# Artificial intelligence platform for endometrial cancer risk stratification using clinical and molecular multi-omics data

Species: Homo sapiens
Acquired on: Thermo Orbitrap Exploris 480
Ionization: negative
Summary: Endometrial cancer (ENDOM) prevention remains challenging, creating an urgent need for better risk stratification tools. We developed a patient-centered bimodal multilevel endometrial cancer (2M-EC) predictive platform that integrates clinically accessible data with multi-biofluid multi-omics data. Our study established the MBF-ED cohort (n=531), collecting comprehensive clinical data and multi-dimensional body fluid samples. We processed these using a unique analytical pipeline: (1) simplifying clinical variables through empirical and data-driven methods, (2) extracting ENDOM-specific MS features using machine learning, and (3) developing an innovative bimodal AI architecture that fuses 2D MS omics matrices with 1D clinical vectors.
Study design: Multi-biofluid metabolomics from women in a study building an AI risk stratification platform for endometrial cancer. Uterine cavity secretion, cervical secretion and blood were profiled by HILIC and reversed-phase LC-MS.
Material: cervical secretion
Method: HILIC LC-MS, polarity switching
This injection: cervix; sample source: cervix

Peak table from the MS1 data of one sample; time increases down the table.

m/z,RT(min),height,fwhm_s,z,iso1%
99.926,0.62,6.8e5,6,-,-
99.045,0.62,6.5e5,3,-,-
170.119,0.62,6.4e5,3,-,-
326.234,0.62,6.2e5,3,-,-
324.218,0.63,1.9e6,3,-,-
307.195,0.63,1.9e6,3,-,-
397.205,0.63,1.9e6,3,-,-
353.343,0.63,1.7e6,3,-,-
684.480,0.63,1.5e6,5,-,-
115.077,0.63,1.5e6,3,-,-
847.547,0.63,1.2e6,3,-,-
75.305,0.63,1.2e6,3,-,-
310.239,0.63,1.2e6,4,-,-
151.007,0.63,9.4e5,3,-,-
391.162,0.63,8.6e5,5,-,-
358.297,0.64,1.5e6,3,-,-
325.312,0.64,1.1e6,3,-,-
112.988,0.65,2.1e6,7,-,-
357.174,0.65,1.3e6,8,-,-
472.247,0.68,2.1e6,12,-,-
114.934,0.68,1.7e6,9,-,-
98.025,0.68,1.4e6,6,-,-
102.020,0.70,1.3e6,9,-,-
341.270,0.71,2.0e6,2,-,-
239.202,0.71,2.0e6,3,-,-
370.242,0.72,2.1e6,3,-,-
742.505,0.73,1.9e6,3,-,-
112.004,0.74,9.4e5,5,-,-
216.045,0.75,2.2e6,3,-,-
292.228,0.75,2.2e6,4,-,-
283.228,0.75,1.5e6,3,-,-
200.093,0.76,1.9e6,3,-,-
200.129,0.76,1.5e6,3,-,-
87.045,0.76,1.3e6,5,-,-
310.239,0.76,1.2e6,4,-,-
363.253,0.76,1.0e6,8,-,-
344.244,0.77,2.2e6,3,-,-
285.207,0.77,2.0e6,5,-,-
179.035,0.77,2.0e6,3,-,-
476.279,0.77,1.8e6,13,-,-
100.004,0.78,1.4e6,9,-,-
326.198,0.78,9.6e5,3,-,-
862.553,0.80,2.2e6,2,-,-
285.989,0.80,1.2e6,6,-,-
242.221,0.80,6.0e5,5,-,-
255.216,0.81,8.7e5,7,-,-
155.002,0.81,6.7e5,18,-,-
99.020,0.81,4.9e5,13,-,-
172.958,0.82,2.1e6,16,-,-
119.017,0.82,2.0e6,20,-,-
154.948,0.82,1.3e6,16,-,-
196.994,0.82,9.4e5,17,-,-
270.252,0.82,7.0e5,4,-,-
283.248,0.82,4.8e5,4,-,-
267.233,0.82,4.7e5,5,-,-
175.018,0.82,3.9e5,5,-,-
166.984,0.82,3.2e5,17,-,-
110.976,0.82,3.2e5,8,-,-
223.028,0.82,3.0e5,18,-,-
403.262,0.82,2.5e5,6,-,-
163.897,0.82,2.2e5,3,-,-
73.030,0.83,2.1e6,26,-,-
311.296,0.83,1.1e6,9,1,23
255.251,0.83,8.7e5,7,-,-
255.247,0.83,6.5e5,7,-,-
283.285,0.83,5.6e5,9,-,-
110.940,0.83,5.0e5,9,-,-
187.008,0.83,4.9e5,7,-,-
339.327,0.83,4.5e5,7,-,-
305.215,0.83,4.4e5,11,-,-
297.280,0.83,3.4e5,7,-,-
135.045,0.83,3.2e5,6,-,-
110.025,0.83,2.7e5,69,-,-
114.936,0.83,2.1e5,6,-,-
297.153,0.84,1.3e6,75,-,-
141.986,0.84,5.7e5,5,-,-
323.257,0.84,5.6e5,7,-,-
419.240,0.84,3.3e5,9,-,-
277.183,0.84,3.1e5,7,-,-
349.238,0.84,2.5e5,9,-,-
178.984,0.84,2.2e5,5,-,-
227.209,0.84,2.0e5,4,-,-
383.220,0.85,6.4e5,9,-,-
533.455,0.85,4.7e5,7,-,-
127.948,0.85,4.6e5,9,-,-
135.945,0.85,4.3e5,86,-,-
482.333,0.85,3.9e5,6,-,-
465.335,0.85,3.1e5,5,-,-
215.995,0.85,2.4e5,7,-,-
340.203,0.86,7.9e5,9,-,-
97.041,0.86,4.7e5,17,-,-
180.034,0.86,3.8e5,8,-,-
131.060,0.86,3.3e5,6,-,-
121.980,0.86,3.2e5,50,-,-
417.137,0.86,2.3e5,3,-,-
236.078,0.87,7.1e5,7,-,-
381.242,0.87,7.0e5,7,-,-
228.051,0.87,4.7e5,11,-,-
112.955,0.87,4.2e5,7,-,-
758.535,0.87,4.0e5,6,-,-
298.156,0.87,3.3e5,8,-,-
313.165,0.87,3.1e5,16,-,-
765.509,0.87,3.1e5,5,-,-
367.247,0.87,2.9e5,6,-,-
284.223,0.87,2.7e5,3,-,-
334.189,0.87,2.7e5,3,-,-
92.025,0.87,2.4e5,77,-,-
270.216,0.87,2.4e5,7,-,-
453.299,0.88,1.6e6,5,-,-
210.008,0.88,1.2e6,9,-,-
71.014,0.88,1.1e6,5,-,-
88.004,0.88,4.7e5,30,-,-
148.041,0.88,4.1e5,22,-,-
144.111,0.88,3.6e5,8,-,-
225.161,0.88,2.8e5,18,-,-
138.020,0.88,2.4e5,5,-,-
227.093,0.88,2.3e5,5,-,-
769.502,0.89,1.8e6,5,1,47
743.521,0.89,1.7e6,8,1,39
773.533,0.89,1.5e6,5,-,-
807.518,0.89,5.6e5,7,-,-
120.975,0.89,3.8e5,5,-,-
407.279,0.89,3.7e5,9,-,-
146.025,0.89,3.4e5,55,-,-
91.055,0.89,3.2e5,5,-,-
797.533,0.89,2.9e5,4,-,-
296.231,0.89,2.8e5,7,-,-
772.521,0.90,8.1e5,5,-,-
597.414,0.90,6.9e5,5,1,46
106.041,0.90,6.3e5,11,-,-
211.059,0.90,6.2e5,7,-,-
117.019,0.90,4.6e5,9,-,-
206.155,0.90,4.4e5,7,-,-
783.517,0.90,4.0e5,5,-,-
484.365,0.90,3.7e5,4,-,-
294.181,0.90,3.7e5,13,-,-
198.992,0.90,3.7e5,12,-,-
377.247,0.90,3.5e5,7,-,-
452.282,0.90,3.4e5,4,-,-
112.052,0.90,2.5e5,50,-,-
759.517,0.92,1.2e6,7,-,-
745.500,0.92,1.1e6,5,-,-
239.127,0.92,7.7e5,6,-,-
163.040,0.92,5.9e5,7,-,-
741.508,0.92,5.2e5,6,-,-
164.035,0.92,4.6e5,7,-,-
227.057,0.92,4.6e5,7,-,-
719.487,0.92,4.4e5,4,-,-
226.181,0.92,4.4e5,3,-,-
200.002,0.92,4.3e5,10,-,-
733.503,0.92,4.3e5,5,-,-
785.533,0.92,4.1e5,3,-,-
194.997,0.92,3.7e5,6,-,-
178.054,0.92,3.6e5,7,-,-
203.013,0.92,3.6e5,8,-,-
122.025,0.92,3.5e5,11,-,-
433.333,0.92,3.5e5,6,-,-
212.002,0.92,3.5e5,30,-,-
319.170,0.92,3.4e5,5,-,-
411.158,0.92,3.0e5,6,-,-
301.181,0.92,2.8e5,5,-,-
213.514,0.92,2.7e5,6,-,-
449.218,0.92,2.5e5,3,-,-
285.207,0.92,2.4e5,7,-,-
173.046,0.93,1.1e6,8,-,-
641.440,0.93,1.1e6,5,-,-
177.034,0.93,4.6e5,11,-,-
153.982,0.93,4.3e5,50,-,-
256.998,0.93,3.9e5,24,-,-
424.250,0.93,3.8e5,5,-,-
149.003,0.93,3.5e5,5,-,-
190.051,0.93,3.3e5,6,-,-
356.263,0.93,3.0e5,3,-,-
92.051,0.93,2.9e5,3,-,-
225.056,0.93,2.9e5,3,-,-
211.134,0.93,2.8e5,21,-,-
493.390,0.93,1.8e5,6,-,-
219.066,0.94,1.1e6,6,-,-
151.007,0.94,1.0e6,7,-,-
182.013,0.94,8.7e5,11,-,-
99.009,0.94,8.3e5,9,-,-
179.035,0.94,6.6e5,5,-,-
313.181,0.94,4.3e5,7,-,-
316.200,0.94,3.6e5,13,-,-
220.049,0.94,3.1e5,4,-,-
223.170,0.94,2.7e5,4,-,-
868.534,0.94,2.6e5,6,-,-
236.105,0.95,1.6e6,6,-,-
221.155,0.95,1.2e6,6,-,-
265.158,0.95,1.1e6,5,-,-
685.466,0.95,9.7e5,4,1,50
187.134,0.95,7.3e5,5,-,-
220.147,0.95,5.7e5,7,-,-
164.002,0.95,5.6e5,7,-,-
225.111,0.95,5.2e5,9,-,-
145.051,0.95,5.2e5,9,-,-
221.082,0.95,5.1e5,6,-,-
156.067,0.95,5.0e5,7,-,-
285.113,0.95,4.6e5,3,-,-
167.108,0.95,4.0e5,9,-,-
451.284,0.95,4.0e5,5,-,-
473.364,0.95,4.0e5,8,-,-
241.181,0.95,3.6e5,6,-,-
227.165,0.95,3.2e5,9,-,-
893.561,0.95,3.2e5,3,-,-
437.150,0.95,3.0e5,7,-,-
319.192,0.95,2.7e5,3,-,-
205.012,0.95,2.6e5,10,-,-
190.029,0.95,2.6e5,7,-,-
724.527,0.95,2.5e5,12,-,-
539.432,0.95,2.5e5,5,-,-
489.359,0.95,2.4e5,7,-,-
71.050,0.95,2.3e5,9,-,-
204.067,0.95,1.7e5,4,-,-
585.378,0.96,2.2e6,5,1,37
296.187,0.96,1.2e6,6,-,-
103.004,0.96,9.1e5,9,-,-
729.492,0.96,8.3e5,4,1,41
431.317,0.96,6.1e5,5,-,-
243.045,0.96,5.8e5,7,-,-
508.305,0.96,5.6e5,5,-,-
449.268,0.96,5.0e5,4,-,-
741.526,0.96,4.6e5,14,-,-
315.254,0.96,3.6e5,5,-,-
177.092,0.96,3.1e5,10,-,-
227.129,0.96,3.1e5,9,-,-
201.979,0.96,3.0e5,13,-,-
135.031,0.96,2.9e5,20,-,-
446.336,0.96,2.7e5,21,-,-
198.036,0.96,2.7e5,7,-,-
965.619,0.96,2.6e5,5,-,-
237.078,0.96,2.6e5,7,-,-
278.045,0.96,2.6e5,8,-,-
314.197,0.96,2.5e5,5,-,-
216.045,0.96,2.2e5,6,-,-
545.421,0.96,2.2e5,5,-,-
521.421,0.96,2.1e5,5,-,-
557.458,0.97,1.8e6,7,1,46
152.002,0.97,1.0e6,8,-,-
213.012,0.97,9.4e5,9,-,-
231.064,0.97,9.3e5,4,-,-
506.289,0.97,7.2e5,5,-,-
559.474,0.97,6.4e5,7,1,38
183.067,0.97,5.4e5,8,-,-
241.040,0.97,5.4e5,13,-,-
316.045,0.97,5.4e5,18,-,-
197.043,0.97,4.7e5,7,-,-
218.024,0.97,4.4e5,13,-,-
433.238,0.97,3.7e5,6,-,-
256.013,0.97,3.5e5,15,-,-
249.091,0.97,3.1e5,8,-,-
241.003,0.97,2.9e5,9,-,-
549.453,0.97,2.8e5,3,-,-
447.252,0.97,2.6e5,3,-,-
576.471,0.97,2.4e5,10,-,-
519.405,0.97,2.2e5,12,-,-
171.028,0.97,2.2e5,13,-,-
347.186,0.97,2.2e5,15,-,-
239.165,0.97,2.1e5,3,-,-
571.436,0.97,2.0e5,3,-,-
127.077,0.97,1.9e5,6,-,-
471.348,0.97,1.9e5,4,-,-
701.461,0.98,1.5e6,7,1,32
629.404,0.98,1.3e6,6,1,37
176.014,0.98,8.3e5,11,-,-
477.228,0.98,5.8e5,6,-,-
165.092,0.98,5.6e5,9,-,-
220.102,0.98,4.7e5,3,-,-
579.440,0.98,4.4e5,7,-,-
501.395,0.98,4.0e5,7,-,-
96.009,0.98,4.0e5,28,-,-
218.049,0.98,3.9e5,24,-,-
349.180,0.98,3.6e5,3,-,-
555.442,0.98,3.4e5,11,-,-
243.197,0.98,3.4e5,10,-,-
421.332,0.98,2.4e5,15,-,-
256.961,0.98,2.4e5,17,-,-
293.034,0.98,2.4e5,7,-,-
467.315,0.98,2.3e5,16,-,-
605.406,0.99,1.3e6,4,1,39
591.391,0.99,8.0e5,5,1,44
457.151,0.99,6.3e5,8,-,-
427.300,0.99,6.1e5,8,-,-
619.261,0.99,4.4e5,6,-,-
256.192,0.99,4.2e5,7,-,-
145.014,0.99,3.6e5,17,-,-
211.095,0.99,3.1e5,7,-,-
577.484,0.99,2.9e5,13,-,-
215.165,0.99,2.8e5,23,-,-
615.461,0.99,2.8e5,5,-,-
835.532,0.99,2.4e5,3,-,-
289.145,0.99,2.2e5,7,-,-
181.018,0.99,2.2e5,9,-,-
745.558,0.99,2.2e5,7,-,-
281.153,0.99,1.8e5,3,-,-
194.049,1.00,4.9e5,17,-,-
673.430,1.00,4.8e5,18,-,-
773.519,1.00,4.2e5,5,-,-
296.082,1.00,2.8e5,7,-,-
594.483,1.00,2.8e5,16,-,-
727.549,1.00,1.7e5,3,-,-
134.047,1.01,1.4e6,8,-,-
429.301,1.01,6.5e5,9,1,27
182.997,1.01,4.2e5,7,-,-
247.059,1.01,3.8e5,12,-,-
176.929,1.01,2.9e5,10,-,-
163.061,1.01,2.0e5,5,-,-
535.400,1.01,2.0e5,4,-,-
282.029,1.03,3.5e5,42,-,-
185.046,1.03,3.0e5,9,-,-
305.176,1.03,2.7e5,10,-,-
276.943,1.03,2.7e5,11,-,-
193.051,1.03,2.5e5,7,-,-
314.928,1.03,2.4e5,13,-,-
254.961,1.03,2.3e5,13,-,-
304.134,1.03,2.1e5,3,-,-
130.096,1.03,2.0e5,8,-,-
305.024,1.03,1.6e5,7,-,-
125.036,1.04,1.5e6,17,-,-
232.925,1.04,7.6e5,17,-,-
172.992,1.04,4.7e5,17,-,-
150.989,1.04,2.5e5,15,-,-
221.031,1.04,1.9e5,9,-,-
463.343,1.04,1.7e5,11,-,-
409.273,1.04,1.5e5,9,-,-
297.135,1.05,1.3e6,11,1,16
745.488,1.05,6.2e5,15,-,-
169.000,1.05,4.0e5,15,-,-
120.976,1.05,3.8e5,35,-,-
429.120,1.05,3.3e5,17,-,-
194.940,1.05,2.7e5,11,-,-
119.970,1.05,2.5e5,5,-,-
123.012,1.05,2.3e5,8,-,-
443.172,1.05,2.3e5,11,-,-
144.046,1.05,2.0e5,13,-,-
197.080,1.06,1.1e6,9,-,-
204.124,1.06,1.1e6,13,-,-
127.999,1.06,3.1e5,7,-,-
237.126,1.06,2.6e5,14,-,-
176.998,1.06,2.0e5,9,-,-
329.190,1.06,1.9e5,10,-,-
132.049,1.07,1.4e6,5,-,-
85.030,1.07,1.2e6,7,-,-
209.155,1.07,6.2e5,17,-,-
254.907,1.07,3.5e5,17,-,-
698.558,1.07,2.7e5,11,-,-
399.269,1.07,2.5e5,16,-,-
127.040,1.07,2.3e5,9,-,-
240.124,1.07,2.1e5,17,-,-
218.031,1.07,2.1e5,3,-,-
239.093,1.07,2.1e5,6,-,-
100.041,1.07,2.0e5,21,-,-
116.934,1.07,2.0e5,3,-,-
137.025,1.07,2.0e5,5,-,-
112.040,1.07,1.9e5,12,-,-
185.155,1.07,1.8e5,6,-,-
223.020,1.07,1.8e5,4,-,-
116.072,1.07,1.5e5,4,-,-
170.997,1.08,2.0e6,7,-,-
109.041,1.08,1.3e6,36,-,-
607.370,1.08,3.4e5,30,-,-
88.040,1.08,2.0e5,23,-,-
285.207,1.08,1.9e5,13,-,-
139.007,1.08,1.5e5,9,-,-
427.216,1.08,1.2e5,3,-,-
151.051,1.09,3.0e5,15,-,-
190.885,1.09,1.8e5,11,-,-
234.008,1.09,1.7e5,7,-,-
153.031,1.09,1.5e5,9,-,-
393.299,1.09,1.4e5,5,-,-
247.040,1.10,1.2e6,11,-,-
118.927,1.10,9.2e5,37,-,-
245.022,1.10,7.9e5,9,-,-
253.106,1.10,2.9e5,11,-,-
119.982,1.10,2.7e5,7,-,-
137.006,1.10,2.5e5,4,-,-
220.029,1.10,2.4e5,14,-,-
185.000,1.11,5.9e5,11,-,-
111.014,1.11,3.7e5,5,-,-
164.018,1.11,3.5e5,11,-,-
168.103,1.11,2.1e5,7,-,-
465.359,1.11,1.9e5,5,-,-
155.046,1.11,1.6e5,16,-,-
216.985,1.13,1.9e6,11,-,-
253.145,1.13,5.4e5,15,-,-
165.023,1.13,3.9e5,7,-,-
106.981,1.13,3.4e5,53,-,-
253.998,1.13,3.1e5,7,-,-
159.103,1.13,2.7e5,19,-,-
98.939,1.13,2.0e5,5,-,-
299.007,1.13,1.8e5,6,-,-
137.036,1.13,1.7e5,3,-,-
270.208,1.14,9.1e5,5,-,-
120.020,1.14,3.2e5,53,-,-
417.274,1.14,3.0e5,11,-,-
302.936,1.14,2.1e5,7,-,-
139.015,1.14,1.8e5,11,-,-
817.543,1.14,1.6e5,7,-,-
200.093,1.15,2.4e5,17,-,-
230.979,1.15,2.2e5,12,-,-
